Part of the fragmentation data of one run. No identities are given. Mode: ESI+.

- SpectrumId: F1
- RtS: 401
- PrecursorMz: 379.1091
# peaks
[77.037,4];
[105.032,96];
[106.034,6];
[142.936,21];
[163.072,100];
[164.076,10];
[339.153,8]
//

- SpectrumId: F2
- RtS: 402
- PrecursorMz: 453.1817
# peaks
[105.033,1];
[136.918,4];
[154.931,2];
[163.128,1];
[172.941,1];
[190.948,1];
[331.143,2];
[332.151,1];
[333.138,2];
[351.144,2];
[369.154,3];
[371.163,1];
[419.172,1];
[430.193,1];
[453.181,100]
//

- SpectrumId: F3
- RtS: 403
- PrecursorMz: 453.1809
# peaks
[136.919,18];
[145.102,4];
[154.929,10];
[187.145,3];
[199.145,4];
[331.151,11];
[333.131,5];
[337.200,6];
[351.141,7];
[365.138,6];
[369.155,8];
[387.167,7];
[417.289,3];
[430.193,4];
[450.277,3];
[451.292,5];
[453.179,100]
//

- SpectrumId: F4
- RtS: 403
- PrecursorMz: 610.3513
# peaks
[124.078,3];
[133.082,4];
[147.077,3];
[149.058,13];
[163.072,5];
[177.107,4];
[203.063,3];
[222.082,3];
[228.098,3];
[234.199,3];
[261.111,3];
[267.153,17];
[309.142,4];
[319.185,5];
[337.200,15];
[355.208,4];
[365.131,15];
[366.138,7];
[383.694,3];
[427.246,3];
[427.345,11];
[553.251,8];
[587.676,3];
[607.352,9];
[607.674,3];
[607.848,4];
[608.376,3];
[610.352,100]
//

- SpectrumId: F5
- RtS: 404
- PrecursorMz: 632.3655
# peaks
[89.061,8];
[113.058,7];
[121.061,7];
[133.082,8];
[142.081,6];
[163.071,9];
[291.155,5];
[303.223,7];
[319.186,39];
[320.193,6];
[327.194,5];
[335.213,9];
[337.096,6];
[337.201,97];
[338.209,7];
[339.150,7];
[351.170,8];
[355.209,31];
[365.128,77];
[366.134,15];
[373.223,7];
[454.339,6];
[573.385,11];
[575.359,5];
[629.363,9];
[629.404,12];
[630.357,9];
[632.363,100]
//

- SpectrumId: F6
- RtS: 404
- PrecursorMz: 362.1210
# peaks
[77.037,3];
[105.031,100];
[106.035,8];
[160.988,17];
[163.072,47];
[164.074,7];
[178.998,15];
[197.009,13];
[215.018,8];
[243.094,5]
//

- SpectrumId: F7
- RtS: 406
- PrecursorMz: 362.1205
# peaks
[105.031,100];
[106.034,9];
[160.987,21];
[163.072,58];
[164.075,8];
[178.998,17];
[197.008,15];
[215.018,8];
[243.094,15]
//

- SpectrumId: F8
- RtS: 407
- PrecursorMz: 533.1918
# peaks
[105.031,88];
[106.035,7];
[149.056,6];
[160.988,11];
[163.072,100];
[164.075,10];
[178.998,9];
[197.008,9];
[215.018,5];
[240.085,4];
[295.079,3];
[301.103,21];
[341.063,3];
[362.120,47];
[363.123,5];
[381.094,32];
[382.098,6];
[399.105,39];
[400.108,9];
[503.129,79];
[504.132,25];
[505.134,4];
[521.140,15];
[522.143,5]
//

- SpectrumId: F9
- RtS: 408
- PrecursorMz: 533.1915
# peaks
[105.031,89];
[106.034,6];
[149.056,15];
[160.988,10];
[163.072,100];
[164.075,12];
[178.997,9];
[197.008,7];
[215.018,5];
[240.085,5];
[301.103,21];
[362.120,39];
[363.125,6];
[381.094,29];
[382.099,6];
[399.105,36];
[400.106,8];
[503.129,72];
[504.132,23];
[505.135,4];
[521.139,12];
[522.142,4]
//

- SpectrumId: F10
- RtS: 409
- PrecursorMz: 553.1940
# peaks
[89.057,1];
[105.030,2];
[149.056,2];
[233.072,3];
[293.206,1];
[333.088,34];
[334.093,7];
[335.094,2];
[431.159,17];
[432.163,5];
[550.316,2];
[551.310,2];
[551.646,1];
[553.194,100]
//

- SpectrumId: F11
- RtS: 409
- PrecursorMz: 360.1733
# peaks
[105.031,100];
[106.034,7];
[160.987,18];
[163.072,71];
[164.076,6];
[178.998,18];
[197.008,15];
[215.018,10]
//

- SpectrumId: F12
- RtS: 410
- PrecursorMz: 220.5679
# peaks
[77.037,7];
[105.031,100];
[106.033,11];
[147.979,6];
[160.987,28];
[163.071,9];
[165.987,4];
[178.998,42];
[180.004,5];
[197.007,28];
[198.012,4];
[215.018,15]
//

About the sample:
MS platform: maXis
Method: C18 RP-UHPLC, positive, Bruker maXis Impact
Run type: blank
Title: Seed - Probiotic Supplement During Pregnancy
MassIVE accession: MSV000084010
